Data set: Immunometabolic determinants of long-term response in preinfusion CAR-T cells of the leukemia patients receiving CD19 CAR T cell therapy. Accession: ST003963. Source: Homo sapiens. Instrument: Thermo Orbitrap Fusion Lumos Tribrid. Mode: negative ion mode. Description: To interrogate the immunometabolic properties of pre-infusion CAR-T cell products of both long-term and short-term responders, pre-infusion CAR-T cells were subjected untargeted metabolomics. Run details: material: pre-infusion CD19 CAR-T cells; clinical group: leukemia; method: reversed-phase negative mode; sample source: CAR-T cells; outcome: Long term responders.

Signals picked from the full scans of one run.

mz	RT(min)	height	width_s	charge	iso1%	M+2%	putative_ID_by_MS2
123.9466	0.09	6.4e5	6	-	-	-
326.8304	0.09	4.2e5	11	1	10	34
102.9489	0.11	8.0e5	14	-	-	-
202.0900	0.12	8.3e5	2	-	-	-
202.0932	0.12	4.8e5	2	-	-	-
453.7868	0.18	7.3e5	12	1	15	-
132.8680	0.19	4.6e5	9	-	-	-
134.0474	0.20	2.0e6	47	1	6	-	Adenine, C5H5N5 [M-H]-
180.8999	0.20	4.3e5	14	-	-	-
307.8562	0.22	2.3e6	19	-	-	-
498.7844	0.22	6.8e5	18	1	14	-
123.9466	0.22	5.7e5	8	-	-	-
117.9288	0.23	4.7e5	5	-	-	-
235.9261	0.42	6.3e6	39	1	4	-
207.9306	0.42	2.6e6	39	1	3	5
145.9310	0.42	1.7e6	39	-	-	-
225.8974	0.42	1.5e6	32	-	-	-
215.8685	0.42	6.1e5	27	-	-	-
227.8944	0.42	4.3e5	29	-	-	-
233.9309	0.42	4.1e5	39	-	-	-
352.8538	0.54	1.4e6	31	1	9	-
261.8510	0.58	7.6e5	26	-	-	-
116.9286	0.59	7.1e6	33	-	-	-
117.9287	0.64	8.5e5	33	-	-	-
144.9236	0.73	4.6e5	27	1	14	-
173.9263	0.73	6.4e5	25	-	-	-
129.9365	0.73	5.5e5	25	-	-	-
275.9061	0.76	1.6e6	6	1	15	-
304.9091	0.76	5.0e5	6	1	20	56
158.9788	0.77	6.8e6	7	1	12	15
272.9590	0.77	3.9e6	6	1	28	28
174.9563	0.77	1.9e6	7	-	-	-
130.9838	0.77	1.5e6	7	1	2	14
288.9366	0.77	1.1e6	6	1	16	14
389.8867	0.77	6.5e5	6	1	34	30
386.9395	0.77	6.4e5	5	-	-	-
202.0898	0.77	5.5e5	7	-	-	-
402.9168	0.77	5.2e5	5	1	29	26
230.9090	0.77	4.9e5	6	1	27	14
115.9209	0.81	6.8e5	23	-	-	-
408.9343	0.82	7.2e5	2	-	-	-
343.8938	0.82	4.6e5	2	-	-	-
226.9662	0.83	2.7e6	3	1	12	13
411.8815	0.83	4.2e5	2	-	-	-
476.9218	0.83	4.1e5	2	-	-	-
362.9416	0.84	3.5e6	3	1	17	13
294.9538	0.84	2.0e6	3	1	15	10
430.9289	0.84	1.5e6	3	1	22	13
566.9039	0.84	1.4e6	3	1	20	18
634.8918	0.84	1.3e6	3	1	24	20
498.9167	0.84	1.3e6	3	1	22	15
702.8794	0.84	9.8e5	3	1	27	-
439.8892	0.84	7.6e5	5	-	-	-
770.8670	0.84	7.0e5	3	-	-	-
371.9016	0.84	6.6e5	4	-	-	-
394.8913	0.84	6.4e5	5	-	-	-
507.8767	0.84	6.4e5	3	-	-	-
582.8809	0.84	5.6e5	3	-	-	-
365.8884	0.84	5.3e5	3	-	-	-
838.8542	0.84	4.7e5	2	-	-	-
514.8936	0.84	4.7e5	3	-	-	-
378.9188	0.84	4.4e5	3	-	-	-
650.8686	0.84	4.3e5	3	-	-	-
718.8559	0.84	4.1e5	3	-	-	-
747.8703	0.86	4.7e5	2	1	39	-
849.8517	0.86	4.6e5	2	-	-	-
883.8460	0.86	4.1e5	3	-	-	-
201.6821	0.88	1.1e6	2	-	-	-
202.4725	0.88	1.0e6	2	-	-	-
656.8864	0.89	2.4e7	5	1	10	-
724.8739	0.89	2.1e7	5	1	12	3
792.8615	0.89	1.5e7	5	1	15	3
860.8490	0.89	1.0e7	4	1	14	4
928.8369	0.89	7.2e6	5	1	16	4
758.8677	0.89	6.8e6	4	1	12	-
202.0900	0.89	6.4e6	3	-	-	-
690.8804	0.89	5.4e6	4	1	9	-
826.8558	0.89	5.3e6	4	1	16	-
996.8245	0.89	5.2e6	4	1	21	-
740.8481	0.89	5.1e6	5	1	13	8
894.8434	0.89	4.4e6	4	1	17	-
1064.8123	0.89	4.1e6	4	1	18	-
766.8551	0.89	3.8e6	4	-	-	-
589.9023	0.89	3.6e6	5	-	-	-
808.8358	0.89	3.5e6	5	-	-	-
962.8309	0.89	3.3e6	4	-	-	-
732.8614	0.89	3.2e6	4	1	17	-
834.8430	0.89	3.1e6	4	-	-	-
876.8230	0.89	3.0e6	5	1	16	9
800.8487	0.89	3.0e6	4	-	-	-
868.8364	0.89	2.8e6	4	-	-	-
1132.8004	0.89	2.7e6	4	1	20	-
453.9270	0.89	2.7e6	5	-	-	-
902.8305	0.89	2.6e6	4	1	19	-
1030.8179	0.89	2.5e6	4	1	22	-
698.8680	0.89	2.4e6	4	-	-	-
936.8240	0.89	2.2e6	4	1	27	-
970.8179	0.89	2.1e6	4	-	-	-
1004.8116	0.89	2.1e6	4	-	-	-
1098.8053	0.89	2.1e6	4	1	20	-
1200.7872	0.89	2.0e6	4	1	26	-
385.9395	0.89	1.9e6	5	1	35	-
1038.8058	0.89	1.7e6	4	1	26	-
827.3575	0.89	1.7e6	4	2	52	-
1012.7984	0.89	1.6e6	4	-	-	-
1072.7998	0.89	1.5e6	3	1	28	-
1106.7933	0.89	1.5e6	4	1	28	-
793.3634	0.89	1.4e6	5	2	152	-
1166.7934	0.89	1.4e6	3	1	26	-
1208.7741	0.89	1.4e6	4	1	21	-
1174.7803	0.89	1.4e6	4	1	29	-
895.3449	0.89	1.4e6	4	2	55	-
929.3391	0.89	1.3e6	4	2	88	-
861.3510	0.89	1.3e6	4	2	116	-
997.3261	0.89	1.2e6	3	2	89	-
1234.7793	0.89	1.2e6	3	1	19	-
1080.7858	0.89	1.2e6	4	1	28	-
963.3324	0.89	1.1e6	4	-	-	-
664.8736	0.89	1.1e6	4	1	24	-
691.3820	0.89	1.1e6	4	2	46	-
1302.7679	0.89	1.0e6	3	1	22	-
835.3449	0.89	1.0e6	4	-	-	-
1336.7625	0.89	9.9e5	3	-	-	-
1148.7755	0.89	9.9e5	4	-	-	-
1065.3136	0.89	9.2e5	3	2	81	-
903.3322	0.89	9.1e5	4	2	56	-
869.3384	0.89	8.8e5	4	-	-	-
801.3508	0.89	8.6e5	4	-	-	-
1031.3197	0.89	8.5e5	4	2	63	-
1242.7681	0.89	8.5e5	3	-	-	-
842.8296	0.89	8.4e5	4	1	23	-
657.3885	0.89	7.8e5	4	-	-	-
971.3199	0.89	7.5e5	3	-	-	-
910.8175	0.89	7.3e5	4	1	34	-
1039.3085	0.89	7.3e5	4	-	-	-
1099.3089	0.89	6.9e5	3	-	-	-
1047.4746	0.89	6.7e5	3	-	-	-
1024.8112	0.89	6.6e5	3	-	-	-
1216.7616	0.89	6.6e5	3	1	52	-
978.8049	0.89	6.6e5	3	1	56	-
1160.7862	0.89	6.4e5	3	-	-	-
1276.7620	0.89	6.2e5	3	-	-	-
1344.7499	0.89	6.2e5	3	1	42	-
1073.3018	0.89	6.1e5	3	2	72	-
1115.4626	0.89	6.1e5	3	-	-	-
1133.3019	0.89	6.0e5	3	2	91	-
1092.7996	0.89	6.0e5	3	-	-	-
699.3696	0.89	5.7e5	3	-	-	-
1042.1500	0.89	5.6e5	3	-	-	-
630.8833	0.89	5.5e5	5	-	-	-
1201.2893	0.89	5.3e5	3	2	97	-
1019.4882	0.89	5.3e5	3	-	-	-
1183.4517	0.89	5.2e5	3	-	-	-
673.8639	0.89	5.1e5	4	-	-	-
1235.2823	0.89	5.1e5	3	-	-	-
1370.7534	0.89	4.9e5	3	-	-	-
1251.4370	0.89	4.8e5	3	-	-	-
1114.7814	0.89	4.7e5	4	-	-	-
1209.2768	0.89	4.7e5	3	-	-	-
1352.7369	0.89	4.5e5	3	-	-	-
944.8105	0.90	2.2e6	4	1	23	9
759.3696	0.90	2.0e6	4	-	-	-
725.3762	0.90	1.7e6	4	-	-	-
1140.7875	0.90	1.4e6	4	-	-	-
622.8927	0.90	1.2e6	4	-	-	-
937.3260	0.90	8.7e5	4	2	70	-
1070.1376	0.90	8.3e5	3	-	-	-
1087.4763	0.90	7.5e5	3	-	-	-
1005.3139	0.90	7.4e5	3	-	-	-
1138.1254	0.90	7.2e5	3	-	-	-
1206.1136	0.90	6.1e5	3	-	-	-
1167.2961	0.90	5.7e5	3	-	-	-
1116.1322	0.90	5.0e5	2	-	-	-
1093.1332	0.90	4.9e5	2	-	-	-
688.8349	0.90	4.5e5	4	-	-	-
314.9328	0.90	4.1e5	5	-	-	-
1342.0879	0.90	4.1e5	3	-	-	-
1472.7389	0.90	4.1e5	3	-	-	-
1138.4583	0.90	4.0e5	3	-	-	-
452.9236	0.92	3.8e7	5	-	-	-
588.8986	0.92	3.7e7	5	-	-	-
520.9109	0.92	3.7e7	5	1	9	3
316.9484	0.92	3.3e7	6	1	6	2
248.9608	0.92	3.1e7	6	1	5	2
384.9360	0.92	2.9e7	5	-	-	-
604.8729	0.92	6.2e6	5	1	12	10
536.8852	0.92	5.7e6	5	1	9	-
672.8606	0.92	5.1e6	5	-	-	-
468.8975	0.92	3.9e6	5	-	-	-
400.9100	0.92	2.0e6	5	-	-	-
590.9035	0.92	1.5e6	4	-	-	-
454.9283	0.92	1.1e6	5	-	-	-
658.8915	0.92	1.0e6	5	-	-	-
332.9226	0.92	1.0e6	5	-	-	-
767.3567	0.92	1.0e6	4	-	-	-
733.3634	0.92	9.7e5	4	-	-	-
178.2910	0.92	8.8e5	4	-	-	-
774.8422	0.92	8.1e5	4	-	-	-
1046.7924	0.92	7.2e5	4	1	73	-
706.8540	0.92	5.9e5	4	-	-	-
